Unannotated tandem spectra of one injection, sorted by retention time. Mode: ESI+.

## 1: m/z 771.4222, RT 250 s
Peak m/z,Relative
173.0898,0.12
229.1181,0.14
229.1540,0.19
230.1097,0.18
247.1268,0.12
316.1494,0.38
387.1830,0.18
429.2328,0.36
500.2690,0.75
501.2906,0.15
516.2559,0.12
526.2114,0.12
526.2438,0.14
544.2520,0.15
672.8574,0.13
712.8844,0.15
768.4040,0.41
768.7312,0.53
769.0677,0.62
769.4002,0.37
769.7391,0.19
771.4227,1.00

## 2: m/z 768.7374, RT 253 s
Peak m/z,Relative
101.0694,0.22
145.0977,0.22
229.1548,0.22
235.1026,0.22
247.1315,0.22
259.0930,0.35
364.1463,0.29
375.2010,0.23
406.1581,0.36
408.2116,0.27
493.1918,0.54
500.2794,0.33
556.3374,0.41
572.8107,0.22
612.2649,0.38
640.2604,0.50
679.3078,0.23
749.3880,0.24
765.3563,0.22
766.3637,0.35
766.4147,0.34
768.7370,1.00

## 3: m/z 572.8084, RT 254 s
Peak m/z,Relative
86.0967,0.24
120.0813,0.30
130.0658,0.16
166.0839,0.14
215.1364,0.15
217.1324,0.22
219.1514,0.16
229.1168,0.15
229.1570,0.22
245.1279,0.61
263.1385,0.16
265.1546,0.18
273.1339,1.00
274.1316,0.14
284.0997,0.14
301.1268,0.69
316.1484,0.13
342.2020,0.15
362.2051,0.64
416.2576,0.15
426.2003,0.18
572.8042,0.14

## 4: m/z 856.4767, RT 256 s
Peak m/z,Relative
187.1444,0.10
201.1169,0.08
215.1372,0.12
541.2606,0.09
568.2973,0.08
612.2897,0.09
675.3226,0.09
688.3839,0.10
725.3980,0.13
736.3598,0.07
788.3224,0.07
843.6329,0.09
852.3922,0.09
852.4320,0.08
852.8662,0.07
853.3913,0.09
853.4432,0.12
853.7677,0.07
853.9537,0.08
854.3536,0.15
854.4717,0.10
856.4693,1.00

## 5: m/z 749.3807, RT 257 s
Peak m/z,Relative
136.0751,0.23
185.0914,0.15
214.1177,0.10
215.1390,0.10
229.1524,0.60
249.1281,0.08
263.1367,0.21
279.1723,0.08
348.1537,0.16
373.1690,0.13
428.2522,0.08
460.2176,0.07
482.2937,0.14
486.2536,0.15
561.3315,0.07
687.6855,0.14
688.0190,0.13
745.4222,0.16
746.4242,0.22
747.3681,0.10
747.4052,0.12
749.3813,1.00

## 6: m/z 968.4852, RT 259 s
Peak m/z,Relative
204.0824,0.14
243.1316,0.12
440.2626,0.12
543.2380,0.12
548.3391,0.21
682.7142,0.14
843.3721,0.12
854.4792,0.16
855.5194,0.15
860.8997,0.25
861.3862,0.24
862.1168,0.17
872.3722,0.12
963.8704,0.34
964.2043,0.29
964.5300,0.28
964.8722,0.30
965.2156,0.20
965.4990,0.14
966.4097,0.18
966.4700,0.27
968.4811,1.00

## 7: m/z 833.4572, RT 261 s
Peak m/z,Relative
159.0919,0.04
182.0799,0.05
201.0812,0.07
215.1393,0.19
229.1514,0.09
350.1725,0.05
460.2450,0.05
486.2594,0.08
570.2960,0.04
584.8259,0.13
585.3205,0.13
614.3436,0.07
614.8354,0.07
615.3475,0.09
635.3458,0.08
665.3614,0.20
665.8804,0.10
666.3734,0.04
800.4131,0.06
830.4771,0.09
831.4311,0.98
831.9356,1.00

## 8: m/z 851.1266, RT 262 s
Peak m/z,Relative
170.0592,0.11
187.1445,0.70
215.1400,0.52
229.1527,0.15
247.1274,0.12
279.1455,0.11
330.1646,0.20
472.2929,0.11
554.2961,0.12
574.2894,0.13
591.2670,0.16
622.3591,0.11
808.0031,0.50
809.0206,0.13
845.7847,0.13
847.4720,0.12
848.4348,0.14
848.4838,0.15
849.1062,0.23
849.3693,0.12
849.4590,0.67
851.1227,1.00

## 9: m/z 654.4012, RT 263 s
Peak m/z,Relative
86.0971,0.14
136.0722,0.12
159.0901,0.13
166.0838,0.12
189.1218,0.12
229.1176,0.74
229.1506,0.17
245.1302,0.13
263.1411,0.14
300.1783,0.13
314.2117,0.11
342.1996,1.00
343.2094,0.14
373.1913,0.12
413.2676,0.16
441.2717,0.38
442.2711,0.27
548.7983,0.13
567.7949,0.14
651.3528,0.12
652.3304,0.19
652.3665,0.24

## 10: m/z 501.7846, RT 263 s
Peak m/z,Relative
86.0975,0.73
120.0795,0.29
159.0915,1.00
159.1119,0.60
187.1061,0.29
188.1117,0.10
199.1805,0.15
201.1240,0.11
203.1392,0.43
215.1391,0.20
243.1344,0.22
269.1570,0.12
272.1750,0.22
297.1545,0.19
315.1670,0.24
356.1713,0.13
373.1859,0.61
374.1915,0.20
410.2356,0.12
428.2524,0.12
483.2394,0.15
486.2712,0.20

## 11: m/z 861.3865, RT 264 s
Peak m/z,Relative
159.0899,0.05
277.1587,0.15
342.2007,0.10
423.2284,0.06
443.2538,0.06
526.2876,0.06
561.2541,0.05
613.2980,0.06
647.3684,0.05
714.8651,0.07
773.8160,0.06
792.8739,0.05
854.1344,0.05
855.4846,0.05
857.4023,0.05
857.9458,0.08
858.4463,0.06
859.0050,0.06
859.2029,0.06
859.4193,0.07
859.4836,0.06
861.3854,1.00

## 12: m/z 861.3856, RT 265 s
Peak m/z,Relative
136.0789,0.05
263.1368,0.08
356.1503,0.05
507.2159,0.05
510.0445,0.05
577.3025,0.05
581.9185,0.05
684.8314,0.05
753.8879,0.05
814.7416,0.05
820.3785,0.05
833.6978,0.06
835.9833,0.05
840.4567,0.05
850.8903,0.06
857.6333,0.05
858.1253,0.05
858.3854,0.06
858.9688,0.10
859.4639,0.14
859.7838,0.08
861.3909,1.00

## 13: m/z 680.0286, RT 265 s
Peak m/z,Relative
104.0530,0.20
120.0815,0.48
129.0996,0.17
166.0828,0.22
202.0810,0.25
229.1522,0.36
243.1312,0.18
263.1350,0.16
331.1362,0.21
349.1512,0.33
448.2198,0.24
539.7917,0.17
564.3112,0.27
565.3137,0.17
642.3358,0.16
642.6619,0.17
668.8470,0.20
670.6950,0.18
677.3815,0.35
677.8389,0.51
678.3268,0.49
680.0248,1.00

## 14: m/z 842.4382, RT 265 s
Peak m/z,Relative
120.0799,0.06
215.1359,0.11
229.1513,0.09
261.1573,0.05
276.1353,0.08
279.1701,0.18
377.1892,0.06
415.2588,0.07
656.6000,0.07
680.3290,0.06
703.8618,0.06
704.8704,0.05
720.4039,0.05
745.9200,0.05
759.9025,0.09
760.3965,0.07
760.9004,0.05
773.9039,0.06
839.4684,0.09
839.9727,0.06
840.4289,0.13
842.4384,1.00

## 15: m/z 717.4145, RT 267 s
Peak m/z,Relative
136.0780,0.11
229.1536,0.15
243.1343,0.13
245.1310,0.16
246.0909,0.70
263.1443,0.10
341.2173,0.10
358.1636,0.11
358.2152,0.22
359.1745,0.85
360.1770,0.21
440.2842,0.28
444.2634,0.10
458.2425,0.15
471.2979,0.28
472.2570,0.77
473.2615,0.23
543.3322,0.16
571.3257,1.00
572.3323,0.26
600.3428,0.17
717.4111,0.43

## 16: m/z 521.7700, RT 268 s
Peak m/z,Relative
104.0517,0.14
120.0802,1.00
121.0839,0.08
136.0757,0.04
166.0825,0.06
213.0843,0.04
215.1176,0.05
217.1341,0.07
229.1590,0.04
245.1352,0.05
249.1224,0.16
263.1367,0.08
267.1373,0.07
279.1685,0.05
297.1226,0.07
356.1599,0.04
360.1537,0.03
361.1632,0.04
417.2603,0.14
418.2643,0.07
512.7628,0.16
513.2696,0.08

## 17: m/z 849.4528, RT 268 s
Peak m/z,Relative
187.1064,0.07
244.1026,0.07
300.1965,0.07
334.1726,0.08
361.1697,0.24
508.2372,0.30
509.2367,0.07
539.2837,0.07
595.8201,0.06
698.3950,0.07
744.3885,0.07
784.4053,0.07
790.9059,0.10
802.3892,0.08
807.9971,0.41
808.9964,0.08
840.9354,0.07
841.9567,0.07
846.4400,0.10
846.9943,0.09
847.4403,0.14
849.4538,1.00

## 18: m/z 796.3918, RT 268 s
Peak m/z,Relative
86.0969,0.13
129.1030,0.14
136.0747,0.19
169.1309,0.11
197.1299,0.11
213.0873,0.75
214.0911,0.19
215.1381,0.12
229.1542,0.98
230.1538,0.12
279.1306,0.11
312.1873,0.11
360.1948,0.12
417.1766,0.18
437.1987,1.00
438.1993,0.13
458.2386,0.14
486.2313,0.32
492.2413,0.16
530.2523,0.15
572.2735,0.19
573.2721,0.14

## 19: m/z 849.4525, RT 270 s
Peak m/z,Relative
86.0959,0.15
159.1141,0.16
187.1039,0.24
215.1336,0.17
277.1515,0.19
508.2365,0.28
536.2247,0.18
574.2920,0.15
609.6074,0.14
664.3885,0.13
774.1260,0.14
807.9901,0.62
836.3803,0.13
843.6062,0.16
846.4672,0.14
846.9069,0.12
846.9597,0.18
847.3988,0.13
847.4640,0.29
847.7950,0.22
847.9367,0.21
849.4609,1.00

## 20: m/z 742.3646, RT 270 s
Peak m/z,Relative
101.0722,0.08
132.0982,0.08
166.0834,0.08
229.1506,0.11
272.1744,0.08
441.1257,0.08
465.2234,0.12
477.2305,0.08
490.2812,0.09
567.2592,0.08
642.3218,0.10
677.3235,0.08
722.5410,0.12
722.7400,0.19
722.9490,0.13
723.1569,0.10
733.5464,0.08
734.3350,0.12
739.8666,0.10
740.3055,0.08
740.3508,0.11
742.3575,1.00

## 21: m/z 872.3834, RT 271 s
Peak m/z,Relative
121.0848,0.19
159.0982,0.10
215.1380,0.16
229.1523,0.15
581.2953,0.11
642.3483,0.10
687.3672,0.10
843.6365,0.16
861.4232,0.11
861.7882,0.10
867.4249,0.13
867.9237,0.11
868.4158,0.15
868.4608,0.15
868.7501,0.10
868.8629,0.12
868.9509,0.17
869.4247,0.13
869.7428,0.20
869.9338,0.20
870.5192,0.17
872.3851,1.00

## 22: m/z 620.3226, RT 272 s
Peak m/z,Relative
120.0788,0.12
207.1125,0.93
208.1125,0.18
219.1449,0.08
229.1512,0.19
235.1058,1.00
236.1137,0.16
263.1378,0.12
277.1518,0.10
288.2035,0.15
329.1446,0.13
334.1794,0.19
335.1793,0.09
417.2460,0.21
448.2265,0.12
479.2345,0.09
503.2693,0.10
554.7770,0.11
563.2462,0.08
564.3152,0.44
565.3168,0.15
620.3178,0.26

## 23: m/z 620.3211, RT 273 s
Peak m/z,Relative
84.0870,0.10
129.1034,0.10
143.1171,0.12
162.0896,0.14
207.1131,1.00
208.1133,0.18
215.1350,0.15
228.1269,0.12
235.1071,0.73
288.2071,0.12
302.1561,0.13
334.1773,0.22
344.1986,0.12
465.2213,0.10
546.2678,0.13
547.2103,0.10
564.3113,0.34
565.3131,0.16
603.6168,0.10
618.4041,0.10
618.6437,0.14
620.3145,0.30

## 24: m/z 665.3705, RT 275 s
Peak m/z,Relative
86.0967,0.31
120.0795,0.31
130.0682,0.13
132.0776,0.17
147.1132,0.21
159.0870,0.16
173.1275,1.00
201.1199,0.27
213.0844,0.16
215.1366,0.18
229.1163,0.13
229.1529,0.13
288.1533,0.23
312.1568,0.19
428.2831,0.53
443.2537,0.52
587.2837,0.19
591.3473,0.27
598.2707,0.16
605.3041,0.18
662.3514,0.14
665.3617,0.23

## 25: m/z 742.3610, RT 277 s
Peak m/z,Relative
104.0549,0.12
136.0766,0.16
184.0741,0.12
215.1412,0.15
229.1538,0.20
231.0983,0.11
246.0914,0.24
249.1621,0.12
279.1297,0.13
463.1764,0.12
464.2175,0.13
544.3290,0.12
564.3148,0.15
581.3911,0.11
611.4064,0.13
677.3369,0.19
722.9557,0.22
734.3679,0.13
734.8542,0.13
739.3414,0.18
739.4449,0.18
742.3597,1.00

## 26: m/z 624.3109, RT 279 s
Peak m/z,Relative
86.0949,0.05
87.1012,0.03
120.0787,0.03
159.0910,0.03
185.1647,0.16
187.1430,0.07
213.1575,0.14
217.1300,0.03
229.1530,0.08
247.1109,1.00
248.1166,0.11
249.1089,0.07
328.1892,0.04
360.1941,0.04
364.1430,0.03
501.7590,0.03
502.2618,0.03
549.7752,0.03
553.8055,0.04
575.2859,0.03
618.5773,0.03
622.0408,0.09

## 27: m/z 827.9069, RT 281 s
Peak m/z,Relative
120.0810,0.15
136.0777,0.30
166.0842,0.20
213.1572,0.16
234.1071,0.37
258.1097,0.17
364.1554,0.14
599.3356,0.15
652.1581,0.14
731.8491,0.14
739.8723,0.33
775.8888,0.21
776.4081,0.17
788.4182,0.19
820.4046,0.14
824.4409,0.18
824.7570,0.22
824.9297,0.19
825.4365,0.14
825.5214,0.23
826.1691,0.16
827.9083,1.00

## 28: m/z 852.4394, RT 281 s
Peak m/z,Relative
187.1044,0.33
215.1388,0.15
227.0971,0.13
233.1465,0.22
255.1677,0.13
300.1874,0.38
362.1880,0.21
476.2410,0.12
548.2782,0.12
665.7632,0.12
692.5551,0.11
774.3773,0.13
806.4545,0.12
807.9937,1.00
809.0067,0.19
814.9576,0.11
833.3638,0.13
849.2023,0.12
849.4260,0.11
849.9256,0.15
850.0520,0.19
850.4360,0.29

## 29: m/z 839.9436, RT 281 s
Peak m/z,Relative
216.0948,0.26
349.1454,0.15
381.1779,0.30
382.1807,0.13
440.2152,0.17
460.2298,0.10
477.2364,0.13
494.2614,0.30
536.2773,0.12
539.2872,0.17
540.2804,0.10
703.8565,0.16
756.9055,0.27
757.4040,0.23
796.8853,0.13
797.3826,0.23
830.4380,0.17
830.9413,0.16
831.4467,0.18
831.9340,0.15
837.2073,0.13
839.9469,1.00

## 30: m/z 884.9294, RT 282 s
Peak m/z,Relative
120.0816,0.09
177.0887,0.04
229.1541,0.09
258.1101,0.06
326.2082,0.05
331.1416,0.06
349.1463,0.18
363.1455,0.24
364.1554,0.05
434.1874,0.10
448.2144,0.10
703.8492,0.06
704.3592,0.06
796.8885,0.12
797.3875,0.11
797.8920,0.07
832.4111,0.27
832.9103,0.07
833.4048,0.08
875.9198,0.06
876.4185,0.05
884.9294,1.00

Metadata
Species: Homo sapiens
Mass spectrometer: maXis
Material: sputum
Extract: ethyl acetate and methanol
Method: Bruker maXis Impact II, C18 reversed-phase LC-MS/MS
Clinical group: cystic fibrosis
Dataset: Longitudinal CF Sputum Samples
MassIVE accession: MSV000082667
